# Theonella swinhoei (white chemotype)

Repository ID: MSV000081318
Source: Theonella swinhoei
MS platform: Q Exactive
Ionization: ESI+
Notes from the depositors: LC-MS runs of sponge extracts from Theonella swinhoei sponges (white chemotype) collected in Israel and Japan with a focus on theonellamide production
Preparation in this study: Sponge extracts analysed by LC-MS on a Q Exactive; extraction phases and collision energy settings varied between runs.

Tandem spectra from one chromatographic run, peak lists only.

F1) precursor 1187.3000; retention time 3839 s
705.500;4
430.088;3
429.088;7
419.995;4
418.994;10
417.035;3
416.036;6
415.036;11
400.984;4
362.026;3
361.026;20
360.028;34
359.028;100
357.068;9
356.070;19
355.069;54
346.974;4
345.976;7
344.975;20
342.995;6
341.017;9
324.987;4

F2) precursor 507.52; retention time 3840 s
505.334;36
429.320;11
417.249;5
313.205;9
257.247;9
237.221;19
229.216;13
227.201;6
220.214;7
219.211;30
209.190;10
191.179;22
181.158;7
177.164;7
167.143;8
167.034;11
163.148;17
153.127;15
150.027;11
149.132;26
149.023;100
147.117;5

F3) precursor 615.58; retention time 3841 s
613.916;5
613.421;10
613.339;21
612.914;11
581.542;12
580.538;53
579.534;100
551.502;4
342.308;22
341.305;78
327.288;5
314.277;22
313.273;88
285.278;3
283.263;6
267.268;6
257.247;4
239.237;11
233.174;3
227.200;5
175.133;9

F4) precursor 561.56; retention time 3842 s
413.266;100
301.141;21
219.211;3
173.078;5

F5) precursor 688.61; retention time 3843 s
686.431;7
671.646;4
581.543;7
580.538;35
579.535;69
387.308;5
361.028;6
360.028;6
359.027;7
355.070;5
342.308;25
341.305;100
314.277;23
313.273;100
309.278;11
283.263;13
282.278;5
267.268;10
255.232;5
239.237;14
233.175;14
225.042;5

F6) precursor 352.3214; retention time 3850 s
350.186;33
135.117;20
130.159;19
123.117;30
121.101;23
111.117;15
109.102;58
107.086;18
101.060;17
97.102;39
95.086;100
93.070;17
89.060;15
83.086;47
81.070;95
76.076;21
74.061;28
71.086;33
69.071;49
67.055;53
57.071;41
55.055;15

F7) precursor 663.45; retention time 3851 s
663.456;9
661.464;4
607.391;4
552.332;13
551.328;30
497.272;6
496.269;38
495.266;100
440.206;8
439.203;27
383.140;5
227.200;5

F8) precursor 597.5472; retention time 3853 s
341.305;17
313.273;22
137.133;7
123.117;16
117.091;16
115.076;9
111.117;10
109.102;36
97.102;30
95.086;68
89.060;18
87.045;16
85.102;65
83.086;39
81.070;50
71.086;100
69.071;32
67.055;23
59.050;88
57.071;96
57.034;29
55.055;10

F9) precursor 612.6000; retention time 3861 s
579.535;86
577.560;8
447.292;8
357.068;8
356.070;10
355.070;21
341.305;100
339.289;25
327.289;15
325.274;10
313.273;100
312.262;13
311.258;57
299.062;12
286.011;8
285.009;22
283.262;16
257.248;7
239.236;10
233.174;8
227.200;27
175.133;18

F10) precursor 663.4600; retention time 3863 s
663.461;7
661.468;4
607.393;4
552.332;12
551.328;28
497.272;5
496.269;35
495.266;100
440.206;9
439.203;25
383.140;4
233.174;4
227.200;6

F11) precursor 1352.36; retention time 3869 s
475.003;7
460.951;5
447.345;5
431.088;16
430.089;30
429.088;100
419.995;10
418.994;35
417.034;13
416.037;25
415.036;73
401.982;5
400.982;15
375.077;5
374.081;14
373.080;42
372.101;6
371.101;22

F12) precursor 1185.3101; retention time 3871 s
429.088;6
418.995;10
416.037;4
415.036;14
400.984;4
361.026;8
360.028;24
359.028;100
357.068;4
356.070;13
355.070;48
345.976;5
344.976;24
342.995;6
341.017;10
324.986;4
